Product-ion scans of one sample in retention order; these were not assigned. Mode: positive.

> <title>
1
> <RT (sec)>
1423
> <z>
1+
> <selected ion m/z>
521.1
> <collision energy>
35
195.1 | 12
271.1 | 41
272.1 | 5
273.1 | 100
274.1 | 4
297.2 | 19
298.1 | 2
315.1 | 35
316.2 | 2
339.2 | 20
340.3 | 2
363.2 | 2
365.1 | 2
381.1 | 30
382.4 | 3
383.2 | 10
467.3 | 4
485.1 | 36
486.1 | 3
503.1 | 62
504.1 | 8

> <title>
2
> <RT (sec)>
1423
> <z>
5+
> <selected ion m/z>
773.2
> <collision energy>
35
753.6 | 13
895.2 | 3
905.3 | 7
909.1 | 2
912.7 | 4
923.5 | 4
924.3 | 6
925.1 | 3
929.6 | 19
930.3 | 15
934.0 | 3
934.9 | 11
937.4 | 8
938.3 | 8
941.5 | 50
942.2 | 100

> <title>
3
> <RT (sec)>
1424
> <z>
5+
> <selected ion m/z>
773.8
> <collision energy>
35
748.1 | 2
753.7 | 9
904.9 | 3
905.8 | 3
929.8 | 22
934.7 | 4
937.2 | 3
938.0 | 4
938.7 | 2
941.2 | 5
942.0 | 100

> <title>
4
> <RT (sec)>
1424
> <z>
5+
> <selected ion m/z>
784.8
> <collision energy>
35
759.7 | 2
764.6 | 6
765.2 | 11
905.3 | 3
919.6 | 3
937.9 | 4
938.7 | 7
939.5 | 3
941.8 | 3
943.4 | 5
944.1 | 29
944.9 | 13
948.8 | 10
949.7 | 4
951.6 | 7
952.4 | 10
953.2 | 4
955.7 | 81
956.5 | 100

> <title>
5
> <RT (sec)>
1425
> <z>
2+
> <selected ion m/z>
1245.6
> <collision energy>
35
419.4 | 42
437.4 | 83
455.3 | 38
577.4 | 11
581.2 | 31
595.4 | 62
599.0 | 21
613.2 | 58
631.1 | 58
739.2 | 41
756.9 | 21
775.1 | 78
793.0 | 58
811.3 | 29
936.7 | 22
937.3 | 100
938.9 | 39
1083.0 | 44
1099.2 | 54
1164.3 | 7
1288.2 | 24
1288.9 | 20

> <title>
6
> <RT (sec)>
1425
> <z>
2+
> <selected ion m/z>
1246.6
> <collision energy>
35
419.5 | 19
437.4 | 42
455.2 | 25
581.2 | 17
595.3 | 44
599.4 | 10
613.2 | 24
631.2 | 38
632.3 | 10
739.2 | 14
757.0 | 15
775.1 | 60
776.2 | 10
793.1 | 55
794.2 | 15
811.2 | 13
937.1 | 100
938.2 | 20
939.1 | 19
967.5 | 10
1083.0 | 32
1099.2 | 26

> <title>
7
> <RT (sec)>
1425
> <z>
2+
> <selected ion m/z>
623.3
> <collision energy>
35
282.3 | 6
291.1 | 8
309.1 | 7
372.1 | 8
379.0 | 20
388.0 | 13
397.0 | 18
437.4 | 7
455.3 | 11
460.1 | 20
461.1 | 11
469.1 | 100
470.1 | 7
542.1 | 19
550.1 | 36
599.1 | 24
630.9 | 7
761.1 | 21
775.1 | 27
811.1 | 17
937.1 | 38
957.0 | 6

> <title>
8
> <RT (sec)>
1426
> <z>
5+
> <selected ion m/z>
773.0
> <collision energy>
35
753.7 | 10
905.0 | 5
929.6 | 11
930.3 | 10
935.0 | 4
937.1 | 2
938.1 | 5
941.3 | 12
941.9 | 100

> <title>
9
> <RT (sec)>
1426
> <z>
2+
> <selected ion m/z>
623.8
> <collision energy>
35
282.3 | 7
291.1 | 8
372.0 | 5
379.2 | 9
388.0 | 9
395.3 | 7
397.2 | 19
413.4 | 15
455.3 | 6
460.1 | 20
461.2 | 10
469.3 | 100
542.0 | 32
550.2 | 48
599.1 | 17
607.4 | 31
761.0 | 17
775.2 | 20
811.1 | 14
937.1 | 34
938.2 | 8
957.2 | 6

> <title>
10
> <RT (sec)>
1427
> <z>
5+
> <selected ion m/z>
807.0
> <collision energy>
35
782.1 | 3
787.7 | 15
937.8 | 3
947.2 | 4
948.0 | 5
959.8 | 3
961.0 | 5
962.3 | 5
966.2 | 3
967.0 | 6
969.4 | 3
972.1 | 19
972.9 | 28
975.7 | 4
976.4 | 45
977.2 | 17
977.9 | 5
979.7 | 8
980.8 | 10
983.8 | 17
984.4 | 100
985.1 | 48

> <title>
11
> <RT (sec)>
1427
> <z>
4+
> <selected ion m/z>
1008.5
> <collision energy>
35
937.5 | 18
950.4 | 11
955.9 | 16
957.6 | 19
962.5 | 71
972.6 | 22
977.3 | 16
979.6 | 21
980.6 | 12
984.2 | 32
1153.8 | 19
1154.8 | 16
1170.6 | 14
1206.4 | 12
1207.2 | 30
1216.1 | 100
1217.1 | 31
1249.5 | 17
1250.2 | 15
1251.6 | 12
1312.1 | 73
1313.1 | 16

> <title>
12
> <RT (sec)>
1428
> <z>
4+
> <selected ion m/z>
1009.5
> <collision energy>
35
943.2 | 16
950.6 | 26
956.7 | 15
958.1 | 34
962.0 | 40
962.8 | 99
976.6 | 59
977.6 | 22
984.1 | 92
985.0 | 15
1154.0 | 19
1154.8 | 19
1201.0 | 22
1206.6 | 21
1210.8 | 17
1216.2 | 100
1217.1 | 35
1296.4 | 19
1302.7 | 20
1305.8 | 22
1311.8 | 68
1312.5 | 55

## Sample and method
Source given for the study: Glycine max
MS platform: LTQ-FT (Thermo Fisher Scientific)
Sample: cultivar: Kamogawashichiri; tissue: green seed; organism: Glycine max
Dataset: Comparison of seed metabolites among soybean varieties
